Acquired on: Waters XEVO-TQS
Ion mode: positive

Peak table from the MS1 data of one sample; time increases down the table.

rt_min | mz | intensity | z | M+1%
5.86 | 122.582 | 4.6e6 | - | -
5.86 | 118.678 | 3.1e6 | - | -
5.86 | 69.458 | 3.0e6 | - | -
5.86 | 148.824 | 2.8e6 | - | -
5.88 | 108.757 | 7.7e6 | - | -
5.88 | 375.722 | 6.9e6 | - | -
5.88 | 375.850 | 5.0e6 | - | -
5.88 | 376.234 | 4.7e6 | - | -
5.88 | 67.921 | 4.3e6 | - | -
5.88 | 164.697 | 3.8e6 | - | -
5.88 | 151.256 | 3.5e6 | - | -
5.88 | 97.812 | 3.2e6 | - | -
5.88 | 376.490 | 2.7e6 | - | -
5.88 | 348.264 | 2.5e6 | - | -
5.90 | 375.658 | 5.3e6 | - | -
5.90 | 375.594 | 5.0e6 | - | -
5.90 | 166.937 | 4.8e6 | - | -
5.90 | 122.198 | 3.8e6 | - | -
5.90 | 150.680 | 3.7e6 | - | -
5.90 | 58.001 | 3.0e6 | - | -
5.92 | 108.821 | 9.3e6 | - | -
5.92 | 109.141 | 9.1e6 | - | -
5.92 | 137.879 | 4.6e6 | - | -
5.92 | 95.124 | 3.8e6 | - | -
5.92 | 180.186 | 3.4e6 | - | -
5.92 | 179.674 | 3.3e6 | - | -
5.92 | 151.192 | 3.2e6 | - | -
5.93 | 108.693 | 7.4e6 | - | -
5.93 | 139.991 | 4.5e6 | - | -
5.93 | 150.744 | 3.8e6 | - | -
5.93 | 167.193 | 3.7e6 | - | -
5.93 | 180.122 | 3.7e6 | - | -
5.93 | 179.802 | 3.3e6 | - | -
5.93 | 165.145 | 3.0e6 | - | -
5.93 | 134.871 | 2.5e6 | - | -
5.93 | 180.634 | 2.5e6 | - | -
5.95 | 153.240 | 1.1e7 | - | -
5.95 | 108.629 | 6.7e6 | - | -
5.95 | 376.170 | 5.0e6 | - | -
5.95 | 98.196 | 4.5e6 | - | -
5.95 | 96.468 | 4.1e6 | - | -
5.95 | 55.568 | 3.6e6 | - | -
5.95 | 98.068 | 3.6e6 | - | -
5.95 | 150.872 | 3.6e6 | - | -
5.97 | 108.885 | 9.3e6 | - | -
5.97 | 108.949 | 9.1e6 | - | -
5.97 | 109.269 | 7.0e6 | - | -
5.97 | 150.808 | 4.6e6 | - | -
5.97 | 98.004 | 4.3e6 | - | -
5.97 | 149.144 | 2.9e6 | - | -
5.97 | 118.870 | 2.9e6 | - | -
5.98 | 166.873 | 4.8e6 | - | -
5.98 | 67.985 | 4.7e6 | - | -
5.98 | 67.793 | 4.5e6 | - | -
5.98 | 123.286 | 4.4e6 | - | -
5.98 | 68.049 | 4.1e6 | - | -
5.98 | 278.370 | 4.0e6 | - | -
5.98 | 150.936 | 4.0e6 | - | -
5.98 | 84.051 | 3.9e6 | - | -
5.98 | 99.668 | 3.6e6 | - | -
5.98 | 165.081 | 3.6e6 | - | -
5.98 | 183.131 | 3.5e6 | - | -
5.98 | 119.894 | 3.3e6 | - | -
6.00 | 112.213 | 8.4e6 | - | -
6.00 | 96.532 | 6.2e6 | - | -
6.00 | 112.341 | 5.2e6 | - | -
6.00 | 67.729 | 4.3e6 | - | -
6.00 | 167.129 | 4.0e6 | - | -
6.00 | 67.857 | 3.9e6 | - | -
6.00 | 67.601 | 3.9e6 | - | -
6.00 | 179.866 | 3.9e6 | - | -
6.00 | 179.994 | 3.8e6 | - | -
6.00 | 176.794 | 3.8e6 | - | -
6.00 | 67.665 | 3.7e6 | - | -
6.00 | 166.553 | 3.3e6 | - | -
6.00 | 109.589 | 2.9e6 | - | -
6.02 | 68.177 | 5.5e6 | - | -
6.02 | 108.501 | 5.1e6 | - | -
6.02 | 151.128 | 4.3e6 | - | -
6.02 | 151.000 | 3.9e6 | - | -
6.02 | 68.241 | 3.9e6 | - | -
6.02 | 109.653 | 3.9e6 | - | -
6.02 | 148.888 | 3.9e6 | - | -
6.02 | 179.930 | 3.7e6 | - | -
6.02 | 179.610 | 3.5e6 | - | -
6.02 | 179.738 | 3.3e6 | - | -
6.02 | 178.906 | 3.0e6 | - | -
6.02 | 83.667 | 2.7e6 | - | -
6.03 | 152.600 | 1.0e7 | - | -
6.03 | 152.536 | 9.5e6 | - | -
6.03 | 153.368 | 8.5e6 | - | -
6.03 | 167.001 | 4.7e6 | - | -
6.03 | 88.787 | 4.0e6 | - | -
6.03 | 88.723 | 3.8e6 | - | -
6.03 | 179.098 | 3.7e6 | - | -
6.03 | 83.987 | 2.9e6 | - | -
6.05 | 55.888 | 5.0e6 | - | -
6.05 | 122.134 | 4.0e6 | - | -
6.05 | 60.049 | 4.0e6 | - | -
6.05 | 55.632 | 3.9e6 | - | -
6.05 | 137.623 | 3.8e6 | - | -
6.05 | 178.970 | 3.7e6 | - | -
6.05 | 165.209 | 3.3e6 | - | -
6.05 | 83.731 | 2.9e6 | - | -
6.05 | 194.076 | 2.5e6 | - | -
6.07 | 167.321 | 4.2e6 | - | -
6.07 | 166.745 | 4.0e6 | - | -
6.07 | 151.064 | 3.7e6 | - | -
6.07 | 178.842 | 2.6e6 | - | -
6.07 | 176.858 | 2.4e6 | - | -
6.08 | 370.922 | 6.6e6 | - | -
6.08 | 370.858 | 4.8e6 | - | -
6.08 | 133.079 | 4.7e6 | - | -
6.08 | 370.602 | 4.4e6 | - | -
6.08 | 88.851 | 4.2e6 | - | -
6.08 | 121.750 | 4.0e6 | - | -
6.08 | 207.197 | 4.0e6 | - | -
6.08 | 88.915 | 3.9e6 | - | -
6.08 | 88.979 | 3.6e6 | - | -
6.08 | 89.171 | 3.2e6 | - | -
6.08 | 68.113 | 3.1e6 | - | -
6.08 | 292.835 | 3.1e6 | - | -
6.08 | 119.702 | 2.4e6 | - | -
6.10 | 370.666 | 7.4e6 | - | -
6.10 | 370.730 | 5.3e6 | - | -
6.10 | 371.050 | 5.0e6 | - | -
6.10 | 111.509 | 4.9e6 | - | -
6.10 | 97.364 | 4.1e6 | - | -
6.10 | 166.617 | 3.9e6 | - | -
6.10 | 370.538 | 3.9e6 | - | -
6.10 | 100.308 | 3.9e6 | - | -
6.10 | 67.537 | 3.7e6 | - | -
6.10 | 89.043 | 3.7e6 | - | -
6.10 | 133.207 | 3.7e6 | - | -
6.10 | 89.107 | 3.4e6 | - | -
6.10 | 133.271 | 3.1e6 | - | -
6.10 | 110.293 | 2.9e6 | - | -
6.10 | 120.214 | 2.8e6 | - | -
6.10 | 370.474 | 2.8e6 | - | -
6.10 | 120.086 | 2.8e6 | - | -
6.10 | 119.190 | 2.5e6 | - | -
6.12 | 371.242 | 4.9e6 | - | -
6.12 | 177.050 | 4.2e6 | - | -
6.12 | 371.114 | 4.1e6 | - | -
6.12 | 371.306 | 4.0e6 | - | -
6.12 | 180.890 | 3.1e6 | - | -
6.13 | 371.178 | 5.3e6 | - | -
6.13 | 133.143 | 5.2e6 | - | -
6.13 | 140.247 | 4.9e6 | - | -
6.13 | 370.794 | 4.8e6 | - | -
6.13 | 139.863 | 4.6e6 | - | -
6.13 | 165.017 | 4.4e6 | - | -
6.13 | 206.813 | 3.3e6 | - | -
6.13 | 148.824 | 2.7e6 | - | -
6.15 | 370.986 | 4.9e6 | - | -
6.15 | 139.927 | 4.5e6 | - | -
6.15 | 166.681 | 4.1e6 | - | -
6.15 | 392.939 | 3.2e6 | - | -
6.15 | 674.434 | 2.8e6 | - | -
6.17 | 140.183 | 4.7e6 | - | -
6.17 | 140.119 | 4.3e6 | - | -
6.17 | 88.595 | 4.1e6 | - | -
6.17 | 94.740 | 3.2e6 | - | -
6.17 | 217.117 | 3.1e6 | - | -
6.18 | 164.889 | 3.6e6 | - | -
6.20 | 139.415 | 9.0e6 | - | -
6.20 | 110.229 | 3.7e6 | - | -
6.20 | 121.686 | 3.5e6 | - | -
6.20 | 132.503 | 3.2e6 | - | -
6.20 | 138.135 | 3.2e6 | - | -
6.20 | 149.080 | 3.0e6 | - | -
6.20 | 119.126 | 3.0e6 | - | -
6.20 | 176.922 | 2.7e6 | - | -
6.22 | 139.543 | 4.7e6 | - | -
6.22 | 55.568 | 3.9e6 | - | -
6.22 | 119.062 | 3.3e6 | - | -
6.22 | 83.603 | 3.3e6 | - | -
6.22 | 216.989 | 3.2e6 | - | -
6.22 | 180.954 | 3.2e6 | - | -
6.22 | 232.799 | 3.1e6 | - | -
6.23 | 138.455 | 8.3e6 | - | -
6.23 | 181.018 | 4.7e6 | - | -
6.23 | 165.145 | 3.5e6 | - | -
6.23 | 151.448 | 3.4e6 | - | -
6.23 | 193.179 | 3.3e6 | - | -
6.23 | 282.915 | 2.3e6 | - | -
6.23 | 279.650 | 2.2e6 | - | -
6.25 | 139.479 | 6.4e6 | - | -
6.25 | 152.472 | 5.4e6 | - | -
6.25 | 151.512 | 4.9e6 | - | -
6.25 | 164.825 | 4.0e6 | - | -
6.25 | 375.978 | 3.8e6 | - | -
6.25 | 140.311 | 3.2e6 | - | -
6.27 | 148.760 | 3.7e6 | - | -
6.27 | 97.812 | 3.5e6 | - | -
6.27 | 279.394 | 3.4e6 | - | -
6.27 | 285.027 | 2.5e6 | - | -
6.28 | 178.778 | 4.3e6 | - | -
6.28 | 118.998 | 2.8e6 | - | -
6.28 | 218.846 | 2.7e6 | - | -
